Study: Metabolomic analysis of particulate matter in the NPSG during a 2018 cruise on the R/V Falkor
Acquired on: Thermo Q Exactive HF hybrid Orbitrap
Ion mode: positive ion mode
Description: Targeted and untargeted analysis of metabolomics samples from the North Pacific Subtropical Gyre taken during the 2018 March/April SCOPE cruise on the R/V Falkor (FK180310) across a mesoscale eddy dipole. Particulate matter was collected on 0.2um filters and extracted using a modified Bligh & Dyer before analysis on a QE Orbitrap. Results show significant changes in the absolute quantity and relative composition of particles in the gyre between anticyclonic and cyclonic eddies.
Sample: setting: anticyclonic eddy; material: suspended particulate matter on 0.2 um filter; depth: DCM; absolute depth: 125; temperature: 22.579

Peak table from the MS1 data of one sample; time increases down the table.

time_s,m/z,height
86,317.159,5.3e4
86,235.133,4.4e4
87,167.118,5.4e4
87,84.056,5.0e4
87,128.107,4.3e4
88,251.985,4.2e4
88,358.222,5.3e4
88,295.115,5.2e4
88,124.044,4.2e4
88,198.113,3.8e4
89,388.233,5.2e4
89,138.055,5.1e4
89,321.211,5.0e4
89,322.222,4.6e4
89,345.190,4.5e4
89,111.067,4.4e4
89,107.050,4.1e4
91,158.027,4.8e4
92,240.123,4.8e4
92,310.311,4.2e4
92,256.264,3.8e4
93,432.239,6.0e4
93,422.239,6.0e4
93,212.136,4.3e4
94,415.212,5.4e4
94,202.108,5.0e4
94,137.107,5.0e4
95,381.231,4.8e4
95,87.056,4.5e4
95,85.029,4.1e4
96,319.195,4.5e4
96,269.100,3.9e4
98,192.138,7.1e4
98,432.259,4.7e4
100,279.158,5.8e4
100,220.118,4.9e4
100,107.050,4.7e4
100,374.254,4.4e4
100,160.097,4.4e4
101,217.107,1.9e5
101,163.075,8.5e4
101,256.175,6.0e4
101,287.185,4.1e4
102,157.086,1.9e5
102,149.060,1.4e5
102,272.170,6.6e4
102,205.122,5.7e4
102,368.228,4.9e4
102,232.191,4.8e4
102,149.082,4.4e4
104,462.271,5.3e4
104,310.186,5.1e4
104,476.307,1.2e5
104,236.149,4.4e4
106,124.044,5.7e4
108,99.092,1.0e5
109,266.173,1.5e5
109,198.185,9.6e4
110,327.201,1.4e5
110,158.118,1.1e5
110,265.143,5.5e4
110,191.029,4.7e4
110,243.207,4.3e4
110,402.249,4.2e4
111,137.133,4.8e4
112,140.079,4.9e4
112,212.136,4.4e4
112,218.103,4.1e4
113,340.260,1.4e5
113,396.802,1.2e5
113,172.105,6.4e4
113,124.112,6.1e4
113,339.179,6.1e4
113,289.165,5.6e4
113,336.326,5.4e4
113,259.154,5.2e4
113,248.186,5.2e4
113,256.155,5.2e4
113,271.190,4.9e4
113,404.228,4.7e4
113,203.092,4.7e4
114,566.428,1.6e5
114,385.110,7.8e4
114,128.107,5.4e4
114,358.880,4.2e4
115,453.344,1.5e5
115,230.175,1.2e5
116,212.165,1.3e5
116,143.107,8.8e4
118,102.034,4.7e4
119,127.112,7.7e4
120,184.170,1.8e5
120,218.139,1.7e5
120,117.103,1.2e5
120,210.113,8.8e4
120,450.270,6.2e4
120,83.086,5.5e4
120,140.107,5.1e4
121,169.050,1.4e5
121,160.133,1.2e5
121,152.128,7.5e4
121,119.069,6.2e4
121,117.091,5.7e4
121,111.067,5.5e4
121,278.196,4.5e4
122,212.149,2.0e5
122,216.160,1.4e5
122,301.126,1.1e5
122,198.149,2.2e5
122,199.097,2.2e5
122,210.160,2.0e5
122,185.117,1.7e5
122,226.144,1.4e5
122,286.128,1.3e5
122,225.123,9.4e4
122,315.142,7.7e4
122,175.112,7.5e4
122,269.100,7.1e4
122,203.092,7.0e4
122,268.154,5.9e4
122,339.179,5.6e4
122,244.118,5.1e4
122,295.115,5.1e4
122,385.221,5.0e4
122,257.101,5.0e4
123,264.144,2.2e5
123,285.131,1.8e5
123,245.139,1.7e5
123,187.097,1.6e5
123,187.144,1.4e5
123,151.075,1.3e5
123,169.134,1.3e5
123,241.106,1.3e5
123,242.139,1.3e5
123,228.123,1.2e5
123,226.108,1.1e5
123,227.090,1.0e5
123,280.176,1.0e5
123,173.080,9.5e4
123,196.097,9.0e4
123,147.080,8.8e4
123,202.108,8.3e4
123,141.055,7.6e4
123,258.170,7.2e4
123,232.118,7.2e4
123,240.123,6.7e4
123,220.118,6.5e4
123,184.097,6.4e4
123,209.078,6.3e4
123,178.086,5.9e4
123,126.092,5.5e4
123,197.081,5.0e4
123,432.260,4.6e4
124,171.065,1.8e5
124,184.133,5.1e4
124,358.222,3.8e4
125,106.066,8.2e4
126,172.116,6.1e4
127,125.082,1.8e5
127,110.072,1.5e5
127,315.301,5.9e4
127,214.108,5.5e4
127,161.133,5.1e4
128,166.046,6.1e4
128,157.170,4.7e4
129,168.123,2.1e5
129,194.085,9.2e4
129,218.103,5.7e4
129,101.071,5.0e4
129,119.090,4.9e4
130,234.077,1.4e5
130,89.060,8.4e4
131,164.107,5.6e4
132,156.102,1.3e5
132,140.079,4.0e4
133,358.880,7.0e4
133,138.055,6.5e4
134,206.139,1.2e5
134,163.033,5.2e4
134,102.034,5.2e4
134,84.056,4.7e4
134,203.092,4.3e4
135,357.099,1.0e5
135,225.208,9.0e4
135,124.004,6.3e4
135,88.040,4.9e4
135,178.086,4.9e4
135,188.958,4.5e4
136,147.092,5.5e4
136,143.049,5.2e4
136,309.168,4.9e4
136,223.094,2.0e5
136,181.026,1.0e5
136,284.149,9.2e4
136,190.073,4.6e4
136,434.275,4.4e4
137,169.069,5.8e4
139,183.121,6.4e4
139,241.004,3.8e4
140,90.056,4.5e4
